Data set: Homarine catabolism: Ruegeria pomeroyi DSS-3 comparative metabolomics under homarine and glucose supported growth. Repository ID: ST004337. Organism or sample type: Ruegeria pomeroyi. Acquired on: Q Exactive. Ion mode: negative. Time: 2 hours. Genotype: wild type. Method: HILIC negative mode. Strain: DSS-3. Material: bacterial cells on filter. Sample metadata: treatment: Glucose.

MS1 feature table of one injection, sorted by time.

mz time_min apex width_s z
172.0620 11.37 7.5e4 14 -
684.0837 11.37 6.5e4 7 -
162.0776 11.37 4.7e4 8 -
210.0781 11.37 4.7e4 16 -
203.0933 11.37 4.7e4 8 -
103.9977 11.37 3.4e4 6 -
341.9928 11.40 5.0e4 4 -
119.0603 11.40 4.8e4 21 -
90.0085 11.42 9.9e4 12 -
132.8667 11.44 3.6e5 4 -
98.9478 11.44 3.3e5 161 -
134.8640 11.44 2.3e5 4 -
116.9273 11.44 1.6e5 9 -
398.9890 11.44 4.5e4 5 -
123.8386 11.44 4.0e4 6 -
219.0982 11.45 7.3e4 10 -
171.1381 11.45 5.1e4 11 -
215.0675 11.45 5.1e4 13 -
112.0391 11.47 9.0e4 12 -
170.9960 11.47 5.7e4 9 -
359.0449 11.49 8.7e4 11 -
248.9730 11.51 1.3e5 19 -
63.9994 11.52 1.0e5 14 -
231.0983 11.54 1.9e5 11 -
61.9981 11.54 1.2e5 55 -
138.0186 11.54 6.3e4 6 -
61.0166 11.55 2.0e5 12 -
397.9881 11.58 3.5e5 17 -
205.1592 11.58 1.4e5 39 -
61.0173 11.58 9.1e4 8 -
117.0181 11.62 1.5e5 7 -
111.0188 11.62 8.2e4 6 -
337.0514 11.63 1.0e5 13 -
353.0373 11.63 8.7e4 8 -
66.0085 11.65 3.4e5 4 -
331.0551 11.65 3.0e5 17 -
186.0777 11.65 2.7e5 12 -
82.0398 11.65 2.7e5 18 -
150.0663 11.65 2.6e5 7 -
133.0509 11.65 2.4e5 8 -
159.0667 11.65 2.4e5 8 -
110.0348 11.65 2.3e5 11 -
65.9973 11.65 2.2e5 16 -
138.0662 11.65 2.1e5 6 -
175.0617 11.65 1.9e5 12 -
147.0665 11.65 1.9e5 6 -
162.0664 11.65 1.6e5 6 -
189.0775 11.65 1.6e5 10 -
85.0282 11.65 1.5e5 19 -
99.0188 11.65 1.4e5 7 -
357.1336 11.65 1.2e5 8 -
84.0443 11.65 1.1e5 7 -
120.0555 11.66 3.5e5 9 -
134.0349 11.66 3.0e5 6 -
105.0446 11.66 2.9e5 19 -
171.0668 11.66 2.6e5 16 -
131.0353 11.66 2.5e5 6 -
86.0235 11.66 2.4e5 15 -
123.0553 11.66 2.4e5 16 -
157.0509 11.66 2.3e5 13 -
122.0348 11.66 2.2e5 7 -
118.0399 11.66 2.0e5 17 -
95.0238 11.66 1.7e5 22 -
74.0235 11.66 1.7e5 32 -
101.0595 11.66 1.6e5 35 -
149.0458 11.66 1.1e5 6 -
172.0620 11.66 1.1e5 6 -
114.0184 11.66 9.5e4 7 -
61.1153 11.68 2.9e5 22 -
186.0251 11.68 2.0e5 16 -
181.0134 11.68 2.0e5 9 -
121.0396 11.68 1.5e5 11 -
129.0182 11.69 3.0e5 13 -
145.5889 11.69 2.2e5 8 -
146.5029 11.69 1.8e5 15 -
379.9775 11.69 1.6e5 11 -
77.9683 11.69 1.4e5 85 -
487.3630 11.69 1.2e5 20 -
331.0453 11.71 2.1e5 14 -
226.8501 11.71 1.9e5 15 -
184.0011 11.71 1.8e5 19 -
61.0359 11.71 1.6e5 23 -
123.9009 11.71 1.3e5 32 -
284.2674 11.71 1.1e5 24 -
61.0163 11.73 2.5e5 4 -
100.0392 11.73 1.5e5 19 -
337.0515 11.73 1.4e5 8 -
202.0028 11.73 1.3e5 22 -
104.0340 11.73 1.3e5 7 -
129.0314 11.73 1.0e5 9 -
123.8843 11.73 9.2e4 7 -
98.0235 11.74 2.3e5 34 -
111.0552 11.74 1.8e5 14 -
256.2363 11.74 1.5e5 16 -
143.1067 11.75 1.4e5 106 -
217.0824 11.77 3.5e5 11 -
61.9980 11.79 1.3e5 12 -
198.0779 11.79 7.0e4 7 -
499.1989 11.82 2.9e5 9 -
273.0730 11.82 7.7e4 9 -
